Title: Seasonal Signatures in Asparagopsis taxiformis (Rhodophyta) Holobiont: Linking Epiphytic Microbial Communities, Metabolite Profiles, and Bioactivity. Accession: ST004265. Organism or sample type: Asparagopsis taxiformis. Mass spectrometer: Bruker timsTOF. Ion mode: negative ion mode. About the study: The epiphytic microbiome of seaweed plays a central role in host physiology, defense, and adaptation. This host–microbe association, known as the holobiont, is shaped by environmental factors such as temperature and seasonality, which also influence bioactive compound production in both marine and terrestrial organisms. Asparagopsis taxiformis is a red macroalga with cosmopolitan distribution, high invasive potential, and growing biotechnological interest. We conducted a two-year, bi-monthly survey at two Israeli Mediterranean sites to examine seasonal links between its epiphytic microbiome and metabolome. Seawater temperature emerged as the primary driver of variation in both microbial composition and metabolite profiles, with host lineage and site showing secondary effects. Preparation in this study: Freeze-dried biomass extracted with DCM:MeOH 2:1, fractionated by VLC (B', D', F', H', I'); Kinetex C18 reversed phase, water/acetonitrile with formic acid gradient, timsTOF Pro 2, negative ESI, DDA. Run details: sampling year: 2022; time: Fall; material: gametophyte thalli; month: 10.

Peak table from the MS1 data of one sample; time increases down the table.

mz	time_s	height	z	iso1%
375.605	26	4.0e3	-	-
136.925	28	5.1e3	-	-
162.921	30	6.0e3	-	-
127.004	30	5.8e3	-	-
352.833	30	5.4e3	-	-
140.983	30	5.3e3	-	-
160.922	30	5.3e3	-	-
240.901	30	5.0e3	-	-
138.922	30	4.4e3	-	-
124.988	30	4.1e3	-	-
174.881	30	3.8e3	-	-
234.907	31	5.9e3	-	-
406.759	31	5.8e3	-	-
408.758	31	5.6e3	-	-
404.765	31	5.1e3	-	-
236.941	31	4.5e3	-	-
300.939	31	4.0e3	-	-
296.824	31	3.8e3	-	-
254.818	31	3.7e3	-	-
230.831	33	6.0e3	-	-
267.821	33	5.8e3	-	-
304.787	33	5.3e3	-	-
286.740	33	5.2e3	-	-
120.911	33	3.0e3	-	-
186.957	35	6.0e3	-	-
294.690	35	5.6e3	-	-
300.684	35	2.6e3	-	-
346.673	37	6.0e3	-	-
290.972	37	4.1e3	-	-
160.977	37	3.8e3	-	-
394.658	37	2.8e3	-	-
316.951	37	2.8e3	-	-
234.976	37	2.2e3	-	-
131.003	37	2.2e3	-	-
532.982	37	1.8e3	-	-
360.977	39	3.6e3	-	-
318.967	39	2.6e3	-	-
200.838	40	5.4e3	-	-
576.584	40	1.5e3	-	-
198.840	42	2.9e3	-	-
202.836	42	2.7e3	-	-
574.586	42	1.9e3	-	-
324.814	42	1.4e3	-	-
448.671	43	1.8e3	-	-
217.888	44	2.5e3	-	-
255.234	44	1.6e3	-	-
718.315	44	1.4e3	-	-
153.916	46	3.9e3	-	-
230.849	46	1.9e3	-	-
216.891	48	2.1e3	-	-
228.852	48	1.8e3	-	-
212.896	49	5.4e3	-	-
355.829	50	3.1e3	-	-
369.844	52	3.2e3	-	-
250.754	52	1.9e3	-	-
166.900	53	1.6e3	-	-
346.756	54	2.8e3	-	-
144.965	55	3.2e3	-	-
274.940	57	1.2e3	-	-
164.940	58	1.4e3	-	-
347.742	61	1.3e3	-	-
204.915	66	1.2e3	-	-
382.818	68	1.4e3	-	-
120.911	68	1.2e3	-	-
298.902	69	1.8e3	-	-
255.233	77	1.5e3	-	-
298.839	77	1.1e3	-	-
256.891	86	2.9e3	-	-
265.822	86	1.4e3	-	-
116.950	86	1.2e3	-	-
347.743	87	1.7e3	-	-
322.863	93	2.4e3	-	-
574.587	98	1.5e3	-	-
292.765	104	1.8e3	-	-
142.917	106	1.3e3	-	-
444.676	107	3.0e3	-	-
338.753	110	1.8e3	-	-
528.598	110	1.6e3	-	-
388.835	110	1.4e3	-	-
294.763	111	1.8e3	-	-
346.756	112	1.6e3	-	-
446.674	113	4.2e3	-	-
336.755	113	1.9e3	-	-
116.951	113	1.5e3	-	-
526.600	114	1.6e3	-	-
356.844	114	1.3e3	-	-
448.672	117	2.7e3	-	-
204.915	117	1.3e3	-	-
264.927	118	1.3e3	-	-
234.977	120	1.5e3	-	-
288.888	125	1.2e3	-	-
116.951	126	1.2e3	-	-
142.917	128	1.4e3	-	-
156.943	133	2.1e3	-	-
132.982	133	1.2e3	-	-
338.752	137	1.1e3	-	-
388.835	142	1.3e3	-	-
264.926	159	1.3e3	-	-
222.915	175	4.0e3	-	-
142.917	178	1.5e3	-	-
118.912	185	1.1e3	-	-
255.233	186	1.6e3	-	-
348.737	186	1.2e3	-	-
140.919	194	1.4e3	-	-
120.910	195	1.2e3	-	-
328.880	222	2.3e3	-	-
288.888	222	1.4e3	-	-
414.849	225	1.3e3	-	-
338.834	227	1.6e3	-	-
394.851	230	1.8e3	-	-
296.842	231	1.7e3	-	-
294.844	232	2.6e3	-	-
539.630	232	1.2e3	-	-
324.755	233	1.3e3	-	-
525.616	234	2.2e3	-	-
527.614	234	1.9e3	-	-
292.846	237	2.2e3	-	-
541.629	240	6.0e3	-	-
549.621	242	1.3e3	-	-
398.756	244	1.3e3	-	-
210.888	250	1.7e3	-	-
276.811	251	4.2e3	-	-
278.808	251	3.2e3	-	-
164.899	251	1.4e3	-	-
334.897	253	1.6e3	-	-
406.726	255	1.3e3	-	-
526.667	256	3.0e3	-	-
156.944	256	1.4e3	-	-
528.666	257	3.1e3	-	-
224.876	257	1.2e3	-	-
420.188	258	3.2e3	-	-
294.905	258	1.6e3	-	-
414.751	258	1.4e3	-	-
476.731	259	2.1e3	-	-
494.741	260	3.1e3	-	-
524.669	260	1.5e3	-	-
474.734	260	1.3e3	-	-
496.740	261	1.6e3	-	-
492.743	262	2.1e3	-	-
568.573	262	1.1e3	-	-
276.801	263	4.5e3	-	-
442.660	264	1.5e3	-	-
418.760	264	1.4e3	-	-
444.657	265	1.8e3	-	-
467.668	265	1.3e3	-	-
804.444	267	2.0e3	-	-
598.564	267	1.8e3	-	-
255.233	267	1.3e3	-	-
420.759	267	1.2e3	-	-
808.440	268	2.0e3	-	-
201.026	268	1.2e3	-	-
512.654	270	1.6e3	-	-
354.848	270	1.4e3	-	-
308.860	271	1.5e3	-	-
338.834	271	1.4e3	-	-
806.442	272	2.7e3	-	-
268.828	272	2.1e3	-	-
352.849	272	2.0e3	-	-
508.589	272	1.9e3	-	-
266.829	272	1.8e3	-	-
334.897	272	1.4e3	-	-
270.826	273	1.5e3	-	-
472.670	274	2.7e3	-	-
422.691	274	2.6e3	-	-
480.659	275	2.0e3	-	-
144.046	276	2.7e3	-	-
328.880	277	1.4e3	-	-
224.876	277	1.2e3	-	-
522.652	278	1.5e3	-	-
316.796	279	1.7e3	-	-
364.732	281	3.8e3	-	-
378.747	281	2.6e3	-	-
314.816	282	5.2e3	-	-
316.814	282	4.4e3	-	-
426.751	282	1.2e3	-	-
302.834	283	5.5e3	-	-
366.730	283	4.3e3	-	-
470.674	283	3.2e3	-	-
380.745	283	2.7e3	-	-
179.035	283	1.8e3	-	-
362.733	283	1.6e3	-	-
308.824	283	1.6e3	-	-
228.914	283	1.5e3	-	-
376.750	283	1.3e3	-	-
306.829	285	6.0e3	-	-
368.728	285	1.6e3	-	-
424.669	286	1.9e3	-	-
242.177	287	4.5e3	-	-
390.747	287	2.0e3	-	-
320.845	287	1.9e3	-	-
426.666	287	1.5e3	-	-
469.689	289	2.7e3	-	-
467.692	289	1.7e3	-	-
420.758	289	1.6e3	-	-
571.604	289	1.4e3	-	-
318.847	290	2.6e3	-	-
573.602	290	2.0e3	-	-
471.687	290	1.7e3	-	-
116.893	291	4.4e3	-	-
209.155	291	3.6e3	-	-
587.617	291	2.7e3	-	-
253.145	291	2.4e3	-	-
230.913	291	1.7e3	-	-
332.719	293	5.8e3	-	-
424.889	293	3.4e3	-	-
420.893	293	3.0e3	-	-
639.599	293	2.3e3	-	-
390.765	293	1.8e3	-	-
184.883	293	1.6e3	-	-
404.745	293	1.1e3	-	-
114.896	294	3.3e3	-	-
298.975	294	3.2e3	-	-
296.977	294	3.0e3	-	-
310.839	294	2.5e3	-	-
637.601	294	2.4e3	-	-
392.763	294	2.1e3	-	-
374.729	294	1.7e3	-	-
518.659	294	1.6e3	-	-
410.855	294	1.4e3	-	-
595.609	295	2.3e3	-	-
374.754	295	1.8e3	-	-
244.829	295	1.4e3	-	-
340.903	297	5.3e3	-	-
344.899	297	5.0e3	-	-
596.742	297	1.8e3	-	-
372.755	297	1.7e3	-	-
255.233	297	1.2e3	-	-
138.875	297	1.1e3	-	-
145.014	297	1.1e3	-	-
344.917	298	2.2e3	-	-
346.915	298	1.4e3	-	-
575.600	298	1.3e3	-	-
476.749	299	1.6e3	-	-
430.829	301	2.4e3	-	-
376.831	301	2.2e3	-	-
394.824	301	1.7e3	-	-
452.662	301	1.5e3	-	-
574.685	301	1.4e3	-	-
322.839	301	1.2e3	-	-
378.829	302	4.0e3	-	-
226.874	302	1.2e3	-	-
512.747	304	2.8e3	-	-
518.742	304	2.8e3	-	-
154.124	304	2.4e3	-	-
370.744	304	2.3e3	-	-
380.827	304	2.0e3	-	-
560.602	305	5.5e3	-	-
566.595	305	4.8e3	-	-
368.746	305	4.1e3	-	-
366.748	305	2.8e3	-	-
142.917	307	2.8e3	-	-
620.589	307	2.7e3	-	-
390.865	307	2.3e3	-	-
326.089	308	3.3e3	-	-
618.590	308	2.6e3	-	-
534.827	308	2.2e3	-	-
181.843	308	1.7e3	-	-
616.592	308	1.5e3	-	-
352.849	308	1.4e3	-	-
370.977	308	1.3e3	-	-
424.669	309	3.2e3	-	-
286.734	309	2.9e3	-	-
140.919	309	2.8e3	-	-
532.828	309	2.7e3	-	-
426.666	309	2.5e3	-	-
299.045	309	2.0e3	-	-
372.975	309	1.7e3	-	-
358.739	309	1.5e3	-	-
224.876	309	1.3e3	-	-
288.733	309	1.3e3	-	-
346.739	311	3.5e3	-	-
348.737	311	3.2e3	-	-
462.805	311	1.9e3	-	-
460.807	311	1.8e3	-	-
360.736	311	1.6e3	-	-
412.685	311	1.3e3	-	-
346.779	312	2.2e3	-	-
344.781	312	2.1e3	-	-
530.660	312	2.0e3	-	-
329.235	312	1.2e3	-	-
558.673	313	5.8e3	-	-
432.694	313	4.9e3	-	-
276.819	313	4.5e3	-	-
570.690	313	4.0e3	-	-
296.688	313	1.4e3	-	-
556.675	315	5.8e3	-	-
560.671	315	4.1e3	-	-
611.582	315	4.0e3	-	-
516.679	315	3.4e3	-	-
554.677	315	3.1e3	-	-
613.579	315	2.9e3	-	-
518.676	315	2.3e3	-	-
312.755	315	1.9e3	-	-
549.760	315	1.8e3	-	-
622.587	315	1.5e3	-	-
393.113	316	5.7e3	-	-
620.525	316	3.6e3	-	-
514.681	316	3.2e3	-	-
196.062	316	3.1e3	-	-
568.691	316	2.9e3	-	-
284.735	316	2.8e3	-	-
622.522	316	2.8e3	-	-
766.362	316	2.7e3	-	-
120.910	316	2.6e3	-	-
306.762	316	2.1e3	-	-
452.599	316	1.9e3	-	-
676.664	316	1.9e3	-	-
179.845	316	1.5e3	-	-
310.758	318	5.5e3	-	-
602.514	318	4.6e3	-	-
394.725	318	4.0e3	-	-
604.512	318	3.7e3	-	-
388.686	318	3.5e3	-	-
572.688	318	3.0e3	-	-
762.366	318	2.6e3	-	-
472.608	318	2.4e3	-	-
454.598	318	2.1e3	-	-
240.752	318	1.9e3	-	-
504.576	318	1.9e3	-	-
768.360	318	1.2e3	-	-
430.696	319	3.4e3	-	-
358.933	319	2.6e3	-	-
618.527	319	2.6e3	-	-
118.912	319	2.4e3	-	-
430.760	319	2.4e3	-	-
434.754	319	2.3e3	-	-
598.517	319	1.6e3	-	-
436.752	319	1.6e3	-	-
606.511	319	1.5e3	-	-
308.760	320	6.1e3	-	-
392.682	320	3.4e3	-	-
240.079	320	3.1e3	-	-
432.758	320	2.8e3	-	-
470.610	320	2.3e3	-	-
221.067	320	2.1e3	-	-
238.754	320	1.6e3	-	-
458.655	320	1.2e3	-	-
600.516	322	3.8e3	-	-
764.364	322	3.2e3	-	-
241.075	322	1.8e3	-	-
261.060	322	1.7e3	-	-
760.369	322	1.5e3	-	-
292.846	322	1.4e3	-	-
474.606	322	1.4e3	-	-
504.798	323	1.8e3	-	-
510.685	323	1.8e3	-	-
492.661	323	1.8e3	-	-
292.748	323	1.4e3	-	-
623.518	325	5.4e3	1	23
390.684	325	4.9e3	-	-
502.800	325	3.1e3	-	-
500.802	325	2.9e3	-	-
474.767	325	2.9e3	-	-
642.593	325	2.8e3	-	-
480.746	325	2.8e3	-	-
627.515	325	2.6e3	-	-
480.761	325	2.5e3	-	-
632.605	325	2.5e3	-	-
621.521	325	2.4e3	-	-
498.127	325	2.3e3	-	-
243.845	325	2.0e3	-	-
450.705	325	1.6e3	-	-
440.182	326	2.0e3	-	-
224.876	326	1.4e3	-	-
434.692	328	3.9e3	-	-
678.613	328	2.9e3	-	-
436.689	328	2.2e3	-	-
508.672	328	1.7e3	-	-
598.685	329	5.8e3	-	-
596.687	329	4.3e3	-	-
600.682	329	4.2e3	-	-
458.673	329	4.0e3	-	-
266.830	329	3.9e3	-	-
270.826	329	3.5e3	-	-
446.755	329	3.4e3	-	-
373.102	329	3.1e3	-	-
375.101	329	3.1e3	-	-
640.511	329	2.4e3	-	-
680.610	329	2.4e3	-	-
438.684	329	2.1e3	-	-
510.670	329	1.7e3	-	-
602.681	329	1.6e3	-	-
676.615	329	1.4e3	-	-
408.713	331	5.3e3	-	-
406.716	331	5.1e3	-	-
526.667	331	4.6e3	-	-
448.753	331	3.7e3	-	-
202.051	331	3.1e3	-	-
410.711	331	3.1e3	-	-
642.509	331	2.9e3	-	-
476.722	331	2.6e3	-	-
476.662	331	2.5e3	-	-
546.673	331	2.3e3	-	-
548.669	331	2.1e3	-	-
644.507	331	2.0e3	-	-
444.757	331	1.8e3	-	-
518.671	331	1.6e3	-	-
309.171	333	4.2e3	-	-
478.720	333	3.0e3	-	-
398.734	333	2.8e3	-	-
